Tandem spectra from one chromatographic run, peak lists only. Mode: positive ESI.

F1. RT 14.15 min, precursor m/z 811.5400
MZ           I
=========================
794.530      100
751.534      92
793.591      55
750.617      19
752.160      4
795.458      4
749.619      4

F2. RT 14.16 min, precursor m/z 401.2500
MZ           I
=========================
199.072      100
201.076      82
200.075      67
101.095      44
143.009      37
98.984       27
145.014      21
301.164      18
124.999      12
102.099      12
387.065      11
100.987      9
127.004      9
283.150      9
369.043      9
144.013      9
304.126      8
374.173      8
319.144      7
224.093      6

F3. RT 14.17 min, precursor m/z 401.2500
MZ           I
=========================
301.141      100
300.158      55
299.151      24
199.038      9
201.028      7
200.029      6

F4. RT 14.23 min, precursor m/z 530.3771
MZ           I
=========================
389.261      100
387.249      19
132.081      18
388.240      17
513.309      16
521.519      16
512.346      12
500.889      12
495.268      8
459.503      6
522.392      5
259.187      3
437.387      2
135.099      2
484.371      2
269.223      2

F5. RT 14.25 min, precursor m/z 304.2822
MZ           I
=========================
256.242      100
122.037      54
286.236      33
233.143      9
257.264      4
118.078      3
74.086       3
234.237      3
285.228      3

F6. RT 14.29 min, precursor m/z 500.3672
MZ           I
=========================
359.244      100
482.263      32
483.310      25
119.016      5
399.283      2
120.024      2

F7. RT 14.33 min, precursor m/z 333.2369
MZ           I
=========================
263.128      100
315.201      46
303.171      11
233.109      10
277.118      9
314.275      7
305.232      5
287.123      5
249.187      4
297.175      3
251.194      3
291.215      3
270.336      3
316.269      3
264.021      3
151.039      2

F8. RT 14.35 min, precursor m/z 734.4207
MZ           I
=========================
717.465      100
184.009      57
716.436      12
549.402      7
493.327      6
734.422      5
674.534      3
184.849      2
704.491      2
699.418      2

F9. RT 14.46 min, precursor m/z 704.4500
MZ           I
=========================
184.072      100
173.095      12
185.076      11
135.080      6
103.075      5
191.105      4
514.241      3
460.358      3
133.064      3
300.277      2
669.851      2
446.811      2
155.071      2
359.235      2
324.155      2
686.387      2

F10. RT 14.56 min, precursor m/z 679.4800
MZ           I
=========================
662.459      100
661.622      31
619.473      28
663.150      5
618.499      4

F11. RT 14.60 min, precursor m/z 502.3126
MZ           I
=========================
485.284      100
361.228      32
484.273      24
415.276      10
494.410      8
430.973      8
472.444      7
467.298      6
466.260      5
485.959      5
432.133      4
456.277      4
446.248      4
359.290      4
471.750      3
483.194      2
428.238      2
413.335      2
458.473      2

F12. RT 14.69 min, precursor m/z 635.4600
MZ           I
=========================
618.422      100
617.534      50
575.449      12
619.104      4
574.468      3

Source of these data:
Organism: Homo sapiens
Mass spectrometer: LTQ Orbitrap Velos
Preparation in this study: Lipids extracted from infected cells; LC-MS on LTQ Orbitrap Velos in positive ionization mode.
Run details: strain: 2B4; time: 24 h post-infection; dose: MOI 5; treatment: icSARS-CoV delta ORF6 mutant infection; material: cells; method: lipidomics, positive ionization, LTQ Orbitrap Velos
Project: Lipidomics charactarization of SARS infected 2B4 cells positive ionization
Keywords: proteomics
Repository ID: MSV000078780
